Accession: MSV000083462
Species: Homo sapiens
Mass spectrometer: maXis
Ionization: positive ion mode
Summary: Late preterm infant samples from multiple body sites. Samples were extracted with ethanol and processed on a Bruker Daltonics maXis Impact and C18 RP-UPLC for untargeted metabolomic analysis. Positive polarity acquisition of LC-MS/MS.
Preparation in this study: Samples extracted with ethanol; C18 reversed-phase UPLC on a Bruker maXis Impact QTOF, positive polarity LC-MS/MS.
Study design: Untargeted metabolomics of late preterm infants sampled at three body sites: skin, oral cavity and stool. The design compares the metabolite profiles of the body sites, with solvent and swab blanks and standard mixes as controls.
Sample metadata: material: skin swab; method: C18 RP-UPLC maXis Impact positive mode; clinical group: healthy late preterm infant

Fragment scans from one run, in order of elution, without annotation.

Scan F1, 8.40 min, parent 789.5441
M/Z:
789.545; 337.109; 475.321; 787.544; 365.146; 786.513; 310.288; 184.075
I(rel):
100; 6; 4; 4; 3; 3; 2; 2

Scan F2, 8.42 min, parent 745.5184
M/Z:
745.519; 337.105; 743.486
I(rel):
100; 2; 1

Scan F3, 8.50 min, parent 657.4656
M/Z:
657.463; 655.465; 338.108; 339.118; 337.104
I(rel):
100; 8; 4; 3; 3

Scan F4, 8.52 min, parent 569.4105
M/Z:
569.413; 368.359; 369.362; 311.297; 123.118; 567.388; 567.347; 394.377
I(rel):
100; 19; 4; 4; 3; 3; 2; 2

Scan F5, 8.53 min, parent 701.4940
M/Z:
701.492; 184.074; 337.112; 699.473; 365.153; 699.401
I(rel):
100; 11; 10; 7; 3; 3

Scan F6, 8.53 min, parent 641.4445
M/Z:
641.444; 325.204; 639.395; 337.119; 638.417; 638.957
I(rel):
100; 5; 4; 3; 2; 2

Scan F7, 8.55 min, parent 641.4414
M/Z:
641.442; 337.112; 639.431; 638.443; 639.381; 325.207; 117.094; 639.907
I(rel):
100; 2; 2; 2; 2; 2; 2; 1

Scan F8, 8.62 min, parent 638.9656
M/Z:
325.203; 337.106; 637.434; 637.384; 636.452; 505.346; 636.497
I(rel):
100; 86; 56; 45; 41; 41; 37

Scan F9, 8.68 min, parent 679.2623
M/Z:
365.141; 337.111; 366.144; 338.114; 677.458
I(rel):
100; 53; 24; 12; 6

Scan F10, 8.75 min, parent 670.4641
M/Z:
670.465; 184.077; 667.412; 667.517; 667.466; 668.487; 668.533; 117.093; 337.106
I(rel):
100; 13; 5; 4; 3; 2; 2; 2; 2

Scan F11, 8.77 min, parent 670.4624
M/Z:
670.464; 184.075; 667.517; 667.409; 668.519; 175.129; 157.124
I(rel):
100; 9; 3; 2; 2; 1; 1

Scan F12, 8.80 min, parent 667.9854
M/Z:
665.465; 117.090; 73.067; 300.294; 447.298; 184.078
I(rel):
100; 93; 90; 84; 81; 80

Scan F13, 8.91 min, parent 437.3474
M/Z:
437.350; 287.238; 135.120; 149.097; 435.272; 235.172; 243.214; 257.227; 215.180
I(rel):
100; 15; 10; 7; 7; 7; 6; 6; 5

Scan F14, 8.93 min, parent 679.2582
M/Z:
365.141; 337.109; 366.144; 338.116
I(rel):
100; 47; 21; 10

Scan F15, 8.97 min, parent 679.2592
M/Z:
365.140; 337.108; 366.144; 338.114; 117.093; 108.089; 175.137; 99.082; 367.141; 157.124
I(rel):
100; 46; 20; 10; 7; 5; 4; 3; 3; 3

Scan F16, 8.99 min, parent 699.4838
M/Z:
699.483; 337.111; 117.096; 505.338; 621.411; 679.483; 563.384; 186.128; 389.262; 447.298
I(rel):
100; 2; 1; 1; 1; 1; 1; 1; 1; 1

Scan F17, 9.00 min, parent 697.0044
M/Z:
695.477; 694.465; 693.467; 447.292; 621.432; 175.138; 337.110; 117.091; 233.180; 384.322; 563.372
I(rel):
100; 91; 81; 74; 67; 57; 55; 50; 45; 45; 43

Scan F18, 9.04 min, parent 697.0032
M/Z:
384.332; 401.356; 665.609; 355.305; 385.335; 693.462; 694.471; 337.111; 389.260; 402.365; 447.297; 201.162; 505.351
I(rel):
100; 48; 36; 14; 13; 13; 12; 10; 9; 7; 7; 6; 6

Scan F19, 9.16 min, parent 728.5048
M/Z:
728.505; 337.118; 117.094; 724.973; 563.376; 505.336; 447.298; 389.254; 679.471; 175.137
I(rel):
100; 1; 1; 1; 1; 1; 1; 1; 1; 1

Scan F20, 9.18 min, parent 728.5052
M/Z:
728.505; 117.092; 447.297; 389.261; 621.424; 725.490; 337.105; 505.345; 563.378; 724.940; 386.398; 622.427; 724.990; 175.135
I(rel):
100; 2; 2; 2; 1; 1; 1; 1; 1; 1; 1; 1; 1; 1

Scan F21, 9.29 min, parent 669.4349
M/Z:
669.434; 667.407; 646.432; 646.928; 184.078
I(rel):
100; 24; 9; 8; 5

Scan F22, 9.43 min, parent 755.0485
M/Z:
389.251; 447.299; 621.420; 505.332; 175.134; 563.385; 337.113; 186.126; 679.461; 157.108; 737.518
I(rel):
100; 83; 55; 48; 43; 43; 39; 38; 35; 33; 33

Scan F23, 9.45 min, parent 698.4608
M/Z:
698.458; 184.076; 250.257; 384.331; 337.108; 680.657; 397.224; 262.264; 681.669; 300.288; 675.449; 282.278; 676.451; 355.295; 675.947
I(rel):
100; 13; 13; 7; 5; 5; 5; 5; 4; 4; 4; 4; 4; 4; 4

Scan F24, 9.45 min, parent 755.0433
M/Z:
233.178; 505.338; 117.091; 186.128; 737.517; 679.471; 389.254; 447.288
I(rel):
100; 96; 88; 87; 84; 77; 63; 60

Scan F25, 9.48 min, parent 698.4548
M/Z:
698.457; 184.075; 675.458; 384.322; 262.258; 282.283; 337.107; 680.665
I(rel):
100; 41; 8; 8; 6; 5; 5; 4

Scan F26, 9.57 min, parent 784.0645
M/Z:
563.380; 505.342; 117.089; 621.428; 175.135; 447.299; 564.385; 737.508
I(rel):
100; 53; 48; 43; 35; 33; 25; 24

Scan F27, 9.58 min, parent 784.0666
M/Z:
563.378; 679.467; 505.335; 175.136; 621.421; 233.176; 186.126; 447.297; 737.498; 337.107; 698.955; 117.093; 115.076; 371.245; 99.084; 157.103; 261.232
I(rel):
100; 85; 76; 68; 68; 65; 60; 53; 53; 45; 39; 39; 38; 36; 35; 32; 32

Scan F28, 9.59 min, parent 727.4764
M/Z:
727.476; 704.476; 704.964; 87.045
I(rel):
100; 6; 4; 4

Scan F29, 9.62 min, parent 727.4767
M/Z:
727.477; 704.981; 704.470
I(rel):
100; 6; 5

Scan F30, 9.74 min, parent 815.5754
M/Z:
815.565; 175.135; 117.091; 337.123; 389.260; 505.334; 621.411
I(rel):
100; 3; 3; 2; 2; 2; 2

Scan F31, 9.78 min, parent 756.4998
M/Z:
756.497; 733.502
I(rel):
100; 6

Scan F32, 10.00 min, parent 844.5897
M/Z:
844.586; 505.337; 621.421; 679.466; 337.106
I(rel):
100; 3; 2; 2; 1

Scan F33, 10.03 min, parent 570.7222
M/Z:
570.723; 568.719; 568.503; 249.067; 282.284; 300.293; 447.298; 203.093; 554.525; 155.080; 232.114; 569.053
I(rel):
100; 11; 9; 8; 8; 7; 6; 5; 5; 4; 4; 4

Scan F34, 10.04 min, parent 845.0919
M/Z:
845.088; 843.584; 621.425; 679.463; 842.086; 737.506; 389.249
I(rel):
100; 8; 3; 3; 2; 2; 2

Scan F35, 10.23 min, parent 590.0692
M/Z:
590.068; 588.403; 232.116; 588.068; 203.097; 423.200; 174.072; 249.069; 204.093
I(rel):
100; 7; 5; 3; 3; 2; 2; 2; 2

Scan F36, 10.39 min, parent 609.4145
M/Z:
609.417; 607.404; 175.072; 174.074; 155.080; 607.760; 262.136; 232.123; 261.138; 175.131; 203.093; 117.083
I(rel):
100; 8; 7; 6; 5; 5; 4; 4; 4; 4; 3; 3

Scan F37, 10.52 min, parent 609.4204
M/Z:
609.416; 117.092; 203.097; 607.399; 447.295; 174.073; 233.114; 232.113; 99.083; 365.150; 154.058; 155.088
I(rel):
100; 15; 15; 13; 11; 10; 10; 9; 8; 8; 8; 8

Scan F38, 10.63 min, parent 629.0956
M/Z:
629.096; 621.416; 203.097; 438.293; 247.053; 249.066; 409.274; 447.295; 505.342; 626.747; 117.091; 389.254; 175.135; 174.076; 496.333; 155.079; 563.382; 317.180; 626.035
I(rel):
100; 3; 3; 2; 2; 2; 2; 2; 2; 2; 2; 2; 2; 1; 1; 1; 1; 1; 1

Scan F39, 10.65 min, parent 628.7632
M/Z:
628.763; 447.296; 174.074; 175.069; 232.116; 621.425; 505.338; 389.256; 438.288; 331.201; 563.391; 203.096; 467.308; 175.134; 155.082; 380.746; 423.201; 204.096; 626.044; 117.091; 627.097; 286.887; 313.204; 365.156
I(rel):
100; 3; 3; 2; 2; 2; 2; 2; 2; 2; 2; 2; 2; 1; 1; 1; 1; 1; 1; 1; 1; 1; 1; 1

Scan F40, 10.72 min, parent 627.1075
M/Z:
624.038; 625.040; 623.034; 542.017; 560.030; 479.998; 622.028; 541.014; 447.291
I(rel):
100; 14; 9; 9; 5; 4; 3; 3; 3

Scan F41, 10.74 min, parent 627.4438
M/Z:
624.036; 625.040; 542.013; 621.422; 479.995; 560.026; 623.033; 624.386; 563.381; 447.294; 175.070
I(rel):
100; 19; 13; 5; 4; 4; 4; 3; 3; 3; 3

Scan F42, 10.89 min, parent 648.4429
M/Z:
648.443; 337.106; 447.295; 505.334; 621.421; 409.272; 157.119; 338.106; 496.325; 525.857; 438.294; 563.381; 380.246; 389.257; 117.092; 380.756; 351.223; 438.791; 174.072; 622.435; 261.132; 175.138; 204.087; 467.309; 525.366; 583.404; 409.774; 108.087
I(rel):
100; 10; 3; 3; 2; 2; 2; 2; 2; 1; 1; 1; 1; 1; 1; 1; 1; 1; 1; 1; 1; 1; 1; 1; 1; 1; 1; 1

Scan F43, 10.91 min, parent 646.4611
M/Z:
337.109; 438.290; 203.091; 174.070; 621.415; 232.119; 389.254; 409.270; 563.377; 496.328; 175.136; 505.348; 447.299; 155.080; 351.228; 117.092; 506.338; 525.356; 597.324; 249.059; 313.200; 342.219; 467.309; 328.187; 380.240; 380.755; 409.771; 424.199
I(rel):
100; 98; 66; 63; 56; 54; 52; 51; 44; 39; 39; 38; 37; 34; 31; 30; 28; 27; 27; 26; 25; 25; 25; 24; 24; 23; 22; 22

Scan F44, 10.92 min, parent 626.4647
M/Z:
623.035; 624.037; 541.012; 478.994; 559.023
I(rel):
100; 26; 11; 4; 3

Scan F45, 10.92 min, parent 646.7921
M/Z:
337.105; 505.335; 232.113; 447.298; 409.272; 389.255; 203.095; 174.075; 380.249; 467.307; 155.078; 621.418; 496.335; 438.291; 313.198; 161.085; 438.800; 331.211; 409.773; 525.346; 175.069; 233.177; 117.093; 262.136; 351.732; 563.385; 554.880; 487.329
I(rel):
100; 79; 75; 67; 61; 56; 55; 47; 47; 41; 40; 39; 38; 36; 35; 34; 32; 30; 30; 30; 28; 28; 25; 25; 24; 24; 23; 22

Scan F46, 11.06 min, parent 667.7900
M/Z:
667.791; 438.288; 505.339; 447.292; 563.385; 621.432
I(rel):
100; 5; 3; 3; 3; 3

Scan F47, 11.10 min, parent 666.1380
M/Z:
447.296; 467.306; 389.255; 409.272; 621.428; 380.245; 564.394; 539.279; 409.766; 505.325; 261.136; 563.376; 155.080; 186.125; 438.289; 249.059; 203.090; 331.211
I(rel):
100; 75; 65; 59; 59; 50; 49; 46; 46; 45; 42; 42; 37; 36; 34; 34; 33; 33

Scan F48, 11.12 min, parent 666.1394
M/Z:
438.290; 467.310; 447.292; 496.837; 467.810; 505.333; 117.092; 621.420; 232.111; 554.373; 174.073; 563.375; 448.308; 389.255; 380.247; 496.332; 554.878; 186.124
I(rel):
100; 94; 92; 70; 68; 61; 57; 57; 56; 52; 51; 51; 45; 44; 42; 42; 39; 35

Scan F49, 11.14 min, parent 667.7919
M/Z:
667.791; 389.252; 447.295; 438.290; 505.347; 621.425; 351.229; 232.115; 554.376; 438.795; 409.275; 174.073; 496.335; 563.382; 525.357; 561.357; 203.098; 558.020; 525.852; 467.818; 117.093; 261.138; 458.306; 204.096; 467.312; 342.731; 244.169; 665.449
I(rel):
100; 3; 2; 2; 2; 2; 2; 2; 2; 2; 2; 1; 1; 1; 1; 1; 1; 1; 1; 1; 1; 1; 1; 1; 1; 1; 1; 1

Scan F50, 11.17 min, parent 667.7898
M/Z:
667.791; 563.378; 389.253; 380.247; 447.296; 621.416; 409.272; 438.290; 505.339; 467.319; 232.113; 380.749; 117.092; 438.792; 554.374; 467.806; 331.214; 496.325; 409.767; 313.198; 249.063; 174.070; 233.175; 525.353; 564.386; 99.081; 662.590; 157.104
I(rel):
100; 3; 3; 2; 2; 2; 2; 2; 2; 2; 1; 1; 1; 1; 1; 1; 1; 1; 1; 1; 1; 1; 1; 1; 1; 1; 1; 1

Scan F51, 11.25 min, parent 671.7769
M/Z:
668.125; 668.461; 668.798; 669.122; 667.794; 563.376; 621.418; 389.249; 669.420; 174.070; 249.069; 668.564; 425.191; 286.883
I(rel):
100; 94; 47; 11; 11; 6; 5; 5; 5; 5; 5; 4; 4; 4
